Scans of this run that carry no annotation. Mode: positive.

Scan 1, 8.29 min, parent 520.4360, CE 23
Peak m/z, Height
69.0568, 835
91.9457, 767
95.0216, 894
300.0634, 828
438.2631, 929
443.6769, 830
496.3548, 999

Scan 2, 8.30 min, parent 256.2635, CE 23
Peak m/z, Height
256.2632, 999

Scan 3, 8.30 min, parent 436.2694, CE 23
Peak m/z, Height
53.1428, 738
54.3335, 734
81.4573, 755
120.7878, 793
143.8256, 795
164.3874, 798
199.5846, 999
236.6703, 809
319.3745, 785

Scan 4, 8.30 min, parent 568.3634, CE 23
Peak m/z, Height
91.0487, 999
122.9171, 871
160.9643, 976
349.8961, 951

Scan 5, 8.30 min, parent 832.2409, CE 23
Peak m/z, Height
149.8439, 61
221.0844, 137
239.0949, 186
281.0515, 103
299.0622, 218
332.1740, 61
345.7036, 65
355.0696, 999
359.0293, 127
363.0458, 66
415.0374, 102
429.0875, 79
568.1089, 69
603.0428, 74
685.9532, 61

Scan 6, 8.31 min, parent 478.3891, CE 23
Peak m/z, Height
51.3477, 999
65.2094, 874
67.0814, 618
72.1094, 709
77.7956, 815
112.4656, 738
126.4685, 811
224.1243, 753
342.2914, 740

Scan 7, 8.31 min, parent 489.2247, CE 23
Peak m/z, Height
93.0087, 16
159.9078, 16
357.7408, 21
377.1880, 20
402.1082, 18
418.9940, 22
433.2514, 48
489.2256, 999

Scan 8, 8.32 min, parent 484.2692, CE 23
Peak m/z, Height
89.0600, 121
91.9906, 76
107.9664, 80
133.0860, 125
179.8032, 75
182.0126, 83
337.3737, 85
399.1776, 106
467.3561, 151
484.2749, 999

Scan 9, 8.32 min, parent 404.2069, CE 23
Peak m/z, Height
70.9570, 893
85.9561, 916
170.0944, 991
172.1989, 875
217.2294, 889
257.2850, 999
366.8920, 885

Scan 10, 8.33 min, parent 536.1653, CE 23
Peak m/z, Height
95.0332, 240
250.8804, 230
281.0501, 292
299.0618, 999
329.0708, 214
373.0849, 237
415.0353, 698
503.1071, 608

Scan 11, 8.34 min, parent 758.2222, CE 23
Peak m/z, Height
149.0447, 63
167.0558, 96
220.8985, 30
221.0846, 134
225.0432, 41
239.0946, 168
281.0506, 242
289.0157, 30
295.1035, 89
299.0617, 999
313.1140, 39
341.0186, 84
355.0700, 418
359.0283, 308
415.0367, 307
429.0885, 487
483.9686, 33
487.2782, 33
503.1078, 487
750.3064, 40
758.2278, 41

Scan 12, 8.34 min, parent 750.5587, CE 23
Peak m/z, Height
84.8867, 72
88.1120, 999
131.0371, 75
144.0127, 80
152.0968, 88
162.8152, 97
202.0888, 122
211.9447, 78
223.8850, 86
227.9832, 79
250.1449, 79
321.3319, 88
327.3188, 86
479.0223, 75
535.0690, 77
607.3904, 193
663.4572, 197

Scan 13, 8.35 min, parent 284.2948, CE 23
Peak m/z, Height
284.2945, 999

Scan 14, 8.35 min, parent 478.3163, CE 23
Peak m/z, Height
58.0826, 950
129.9830, 719
140.9864, 779
184.1590, 736
196.8851, 779
227.9259, 999
305.7353, 783
411.7218, 963
468.1530, 823

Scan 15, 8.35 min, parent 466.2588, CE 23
Peak m/z, Height
86.9224, 914
203.8406, 867
231.0561, 949
386.4041, 872
392.7699, 901
434.0247, 999

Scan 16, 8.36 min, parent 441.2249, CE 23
Peak m/z, Height
71.9104, 9
81.0794, 8
92.0651, 9
145.0771, 9
165.0358, 9
223.9553, 9
242.8410, 9
366.0119, 10
441.2246, 999

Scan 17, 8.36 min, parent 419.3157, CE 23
Peak m/z, Height
80.9499, 787
109.8824, 938
243.7436, 999
311.7030, 890
388.7365, 928
399.9286, 866

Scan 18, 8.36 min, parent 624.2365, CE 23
Peak m/z, Height
190.9903, 568
239.0946, 999
261.2815, 535
295.1025, 819
418.7346, 536
580.0860, 610

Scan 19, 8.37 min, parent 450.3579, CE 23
Peak m/z, Height
63.9531, 999
133.9330, 902
246.0918, 852
269.9758, 856
334.9506, 999
337.2330, 819

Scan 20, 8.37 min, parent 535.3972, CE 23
Peak m/z, Height
121.8354, 17
215.2494, 13
240.8647, 12
271.8201, 14
281.0515, 19
299.0613, 33
328.7268, 14
503.1062, 19
535.3962, 999

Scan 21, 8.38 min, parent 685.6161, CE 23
Peak m/z, Height
73.0466, 57
88.1119, 145
167.0556, 41
203.9039, 40
221.0839, 99
225.0426, 101
226.0421, 45
239.0940, 141
240.0949, 60
295.1027, 55
296.1043, 93
299.0619, 94
300.0611, 43
341.0176, 100
342.0184, 52
355.0701, 521
356.0703, 350
357.0677, 158
359.0286, 324
360.0299, 260
361.0268, 107
429.0880, 654
430.0891, 999
431.0868, 533
490.0566, 48
565.5183, 83
587.5005, 78
643.5864, 37

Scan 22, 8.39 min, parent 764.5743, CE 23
Peak m/z, Height
85.1012, 40
100.8762, 21
102.1277, 999
164.8710, 22
174.8699, 21
239.2552, 20
296.2571, 23
471.0844, 23
551.3286, 24
607.3916, 98
663.4512, 191

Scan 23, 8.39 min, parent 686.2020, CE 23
Peak m/z, Height
82.9495, 59
88.1121, 387
89.1154, 80
105.8982, 54
131.8344, 54
162.9631, 59
202.0890, 109
225.0426, 82
239.0952, 166
287.1099, 75
341.0189, 88
343.0161, 83
355.0706, 399
356.0710, 174
357.0677, 305
359.0286, 193
360.0297, 173
361.0268, 266
364.1022, 65
429.0889, 450
430.0901, 356
431.0874, 999
474.9283, 62
562.6955, 62
565.5208, 93
575.5909, 59
686.2002, 120

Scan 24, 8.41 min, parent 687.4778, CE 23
Peak m/z, Height
96.0269, 53
130.8590, 49
221.0828, 54
281.0323, 54
355.0695, 78
356.0708, 125
357.0682, 82
358.0660, 101
359.0274, 87
361.0254, 85
429.0881, 50
430.0890, 203
431.0829, 223
432.0864, 374
519.9552, 46
619.4902, 999

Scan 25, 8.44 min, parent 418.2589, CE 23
Peak m/z, Height
51.5906, 803
63.6341, 748
99.2503, 778
102.3241, 788
105.8088, 856
107.9707, 738
112.2931, 756
217.7161, 979
347.1456, 874
358.5132, 796
418.2604, 999

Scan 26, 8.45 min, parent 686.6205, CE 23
Peak m/z, Height
221.0847, 104
223.0822, 95
225.0432, 133
239.0950, 190
241.0925, 104
268.2490, 67
286.8137, 69
294.8062, 64
299.0615, 78
301.0581, 96
329.8178, 58
341.0180, 96
343.0149, 95
355.0695, 397
356.0698, 289
357.0668, 356
358.0692, 68
359.0283, 288
360.0283, 161
361.0258, 344
429.0888, 531
430.0885, 585
431.0870, 999
432.0883, 215
490.0625, 68
566.5195, 80
588.5071, 76
619.4894, 192

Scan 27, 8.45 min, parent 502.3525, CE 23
Peak m/z, Height
109.8464, 491
136.1369, 488
149.0456, 608
217.0747, 548
226.7813, 560
281.0500, 611
299.0620, 999
317.0296, 534
368.3143, 493
415.0345, 971

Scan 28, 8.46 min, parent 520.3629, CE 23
Peak m/z, Height
69.5256, 923
72.3245, 947
80.6513, 737
149.3035, 769
172.8480, 761
204.4344, 779
278.6267, 999

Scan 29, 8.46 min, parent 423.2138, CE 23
Peak m/z, Height
83.0166, 17
98.1198, 16
172.1623, 20
176.8323, 16
423.2140, 999

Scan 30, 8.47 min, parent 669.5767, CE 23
Peak m/z, Height
76.5086, 511
101.6020, 669
102.0013, 475
103.1926, 574
122.2346, 555
202.0888, 999
401.0540, 501

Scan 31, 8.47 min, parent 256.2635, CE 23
Peak m/z, Height
256.2631, 999

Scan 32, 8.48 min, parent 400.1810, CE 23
Peak m/z, Height
57.8010, 19
60.2549, 21
61.4341, 18
73.7109, 22
144.3118, 23
161.7887, 22
212.5379, 21
232.4753, 21
252.4785, 20
400.1813, 999

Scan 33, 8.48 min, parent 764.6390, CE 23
Peak m/z, Height
85.1011, 38
102.1276, 836
134.1406, 22
209.7843, 21
282.6885, 21
319.8401, 21
320.1218, 21
333.7149, 20
336.9396, 22
491.3729, 30
500.3932, 45
534.9047, 22
551.3305, 29
575.4994, 22
606.0711, 23
607.3903, 135
663.4505, 145
764.6391, 999

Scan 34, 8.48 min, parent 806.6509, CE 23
Peak m/z, Height
227.1283, 782
507.3662, 999
509.3832, 544
601.5195, 519
771.6136, 488

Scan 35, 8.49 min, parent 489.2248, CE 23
Peak m/z, Height
52.0264, 14
53.0564, 15
56.9198, 18
111.0308, 21
113.0348, 16
167.1237, 16
202.0659, 24
202.0888, 25
213.9475, 15
264.1986, 17
275.7568, 15
377.1887, 36
400.9861, 16
433.2518, 36
489.2256, 999

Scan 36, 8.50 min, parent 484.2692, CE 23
Peak m/z, Height
57.9286, 101
83.9452, 90
90.9973, 97
399.1773, 141
467.3581, 249
476.9900, 100
484.2748, 999

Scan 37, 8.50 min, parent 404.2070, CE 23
Peak m/z, Height
90.9846, 672
196.9498, 555
200.8650, 610
202.0657, 999
220.8862, 560
287.1433, 645

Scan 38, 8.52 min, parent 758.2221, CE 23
Peak m/z, Height
102.1192, 30
112.8434, 35
149.0447, 63
167.0556, 101
221.0838, 170
225.0424, 65
239.0948, 234
252.8135, 31
281.0507, 293
295.1026, 78
299.0616, 999
341.0197, 89
355.0700, 451
359.0285, 349
369.1215, 45
415.0357, 418
415.0688, 32
429.0881, 546
464.4045, 33
465.4218, 32
503.1075, 492
758.2255, 94

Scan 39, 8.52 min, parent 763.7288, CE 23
Peak m/z, Height
102.1278, 999
322.8639, 73
334.2195, 66
380.3518, 616
413.1835, 70
536.1390, 75
607.3904, 123
642.0280, 72
663.4564, 202

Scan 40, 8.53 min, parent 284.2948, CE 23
Peak m/z, Height
284.2946, 999

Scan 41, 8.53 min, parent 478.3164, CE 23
Peak m/z, Height
51.5254, 938
53.6424, 814
57.5501, 961
63.1264, 771
84.6766, 940
161.2747, 999
400.7747, 888
431.7854, 957

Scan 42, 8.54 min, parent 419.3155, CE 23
Peak m/z, Height
54.9341, 591
97.0291, 520
202.0659, 999
259.7561, 541
350.8935, 549

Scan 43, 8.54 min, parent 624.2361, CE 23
Peak m/z, Height
91.8842, 674
106.0463, 611
196.8285, 715
239.0947, 999
373.0833, 634
389.2933, 737
507.5333, 765
575.4377, 760
593.9049, 706

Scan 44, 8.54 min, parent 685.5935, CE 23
Peak m/z, Height
73.0464, 32
221.0841, 58
222.0845, 25
225.0426, 38
239.0948, 98
240.0956, 36
295.1031, 38
296.1030, 27
299.0627, 32
300.0619, 25
341.0174, 37
342.0185, 50
355.0697, 264
356.0702, 187
357.0677, 63
359.0276, 156
360.0288, 107
361.0256, 64
380.3527, 50
381.3550, 41
418.9934, 22
429.0887, 330
430.0888, 546
431.0864, 193
507.3033, 22
565.5165, 36
587.4998, 39
685.5923, 999

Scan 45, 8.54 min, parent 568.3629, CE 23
Peak m/z, Height
65.6143, 665
71.6174, 793
171.6093, 807
176.6270, 707
204.3347, 694
220.6304, 763
233.5450, 692
251.1759, 675
293.1542, 999

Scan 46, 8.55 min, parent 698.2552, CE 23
Peak m/z, Height
102.1277, 999
221.0848, 146
223.9572, 86
239.0954, 170
295.1040, 108
313.1141, 113
356.8469, 89
455.0544, 98
647.3906, 110

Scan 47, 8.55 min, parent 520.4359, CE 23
Peak m/z, Height
166.1181, 776
170.0671, 865
170.9990, 908
211.0603, 878
218.8542, 999
234.9833, 752
240.0568, 782
341.0959, 738
418.3998, 827
453.6707, 809

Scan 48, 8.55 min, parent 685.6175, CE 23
Peak m/z, Height
166.8300, 48
221.0842, 160
222.0852, 65
225.0427, 99
239.0950, 210
240.0954, 57
295.1010, 65
298.2461, 49
299.0613, 102
300.0634, 84
341.0174, 97
342.0188, 105
343.0165, 72
355.0698, 454
356.0709, 473
357.0688, 168
359.0286, 346
360.0285, 301
361.0257, 90
380.3519, 85
381.3559, 76
429.0885, 699
430.0894, 999
431.0858, 589
490.0576, 51
565.5216, 51
587.5013, 112
643.5870, 75

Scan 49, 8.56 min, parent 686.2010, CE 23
Peak m/z, Height
88.0171, 188
98.9979, 183
161.0352, 212
166.0676, 211
183.0137, 198
198.0967, 205
223.1068, 251
279.2730, 236
355.0692, 293
356.0720, 238
357.0681, 427
358.0663, 401
359.0274, 258
361.0261, 290
424.2775, 201
429.0870, 333
430.0875, 737
431.0840, 996
432.0895, 999
445.4087, 230
544.7726, 270
619.4928, 320

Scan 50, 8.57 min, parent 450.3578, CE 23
Peak m/z, Height
82.9986, 926
111.8970, 999
214.2601, 837
260.7670, 903
276.1278, 799
311.9476, 876

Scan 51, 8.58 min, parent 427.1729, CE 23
Peak m/z, Height
57.0699, 42
81.0700, 59
127.1112, 35
155.1427, 38
427.1722, 999

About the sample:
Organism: Homo sapiens
Acquired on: Thermo Orbitrap Exploris 240
Material: cultured fibroblast cells
Time: 48 hours post infection
Strain: HFF-hTERT fibroblasts
Treatment: HCMV infection (TB40/E-GFP)
Study: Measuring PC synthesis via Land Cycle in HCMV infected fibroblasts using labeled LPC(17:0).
